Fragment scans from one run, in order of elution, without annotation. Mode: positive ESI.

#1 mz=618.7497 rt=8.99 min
strong (>30%): 615.7390 615.4058 616.0729
medium (5-30%): 616.4067 616.7433 117.0942 447.2963 389.2517 175.1361 115.0782

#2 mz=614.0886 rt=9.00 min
strong (>30%): 611.3923 611.8900 447.2926 117.0961
medium (5-30%): 389.2528 133.0900 612.3918 175.1368 505.3368 610.7326

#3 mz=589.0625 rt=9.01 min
strong (>30%): 586.0533 586.3923 587.0568 447.2917 586.7203 505.3410 175.1384 117.0940 389.2524
medium (5-30%): 99.0851

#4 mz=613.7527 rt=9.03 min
strong (>30%): 611.3887 447.2932 117.0959 505.3315 611.8885 389.2513 610.7322 349.1863 175.1370 563.3750

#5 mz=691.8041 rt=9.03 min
strong (>30%): 117.0953 175.1371 133.0902 447.2905 689.4510 389.2513 689.1202 621.4197 505.3325 157.1261

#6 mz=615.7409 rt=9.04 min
strong (>30%): 615.7407
medium (5-30%): 447.2914 389.2502 505.3306 117.0943 175.1370 563.3747 349.1890 331.2109 612.3970

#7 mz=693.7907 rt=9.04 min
strong (>30%): 693.7931
medium (5-30%): 117.0955 133.0890 175.1383 447.2934 389.2522 692.0875 505.3362 563.3760 233.1793

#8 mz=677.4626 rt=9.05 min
strong (>30%): 674.4435 117.0945 175.1373 674.1043 674.7739 133.0889 99.0853 177.1157 89.0631 233.1777

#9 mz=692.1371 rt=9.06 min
strong (>30%): 117.0948 175.1354 133.0894 688.7792 505.3336 157.1254 447.2929 689.1137 233.1759 177.1147

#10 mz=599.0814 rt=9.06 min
strong (>30%): 447.2936 117.0944 389.2534 505.3343 595.3700 596.3874 563.3790 421.2448 313.2002 233.1762

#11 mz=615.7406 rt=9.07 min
strong (>30%): 615.7387
medium (5-30%): 389.2500 505.3297 447.2924 117.0946 563.3729 175.1374 581.3542 313.2018 349.1860

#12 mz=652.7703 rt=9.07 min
strong (>30%): 649.7620 649.4241 650.0934 117.0954 650.4227 447.2948
medium (5-30%): 505.3283 175.1385 99.0834 630.0833

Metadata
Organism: Mus musculus
Mass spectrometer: impact
Sample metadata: extract: 50% methanol; time: day 21 post-infection; method: LC-MS C18 positive ESI, maXis Impact; health: healthy; material: feces; infection phase: post; latitude and longitude as deposited: 32.84 N, 117.26 W; treatment: uninfected control
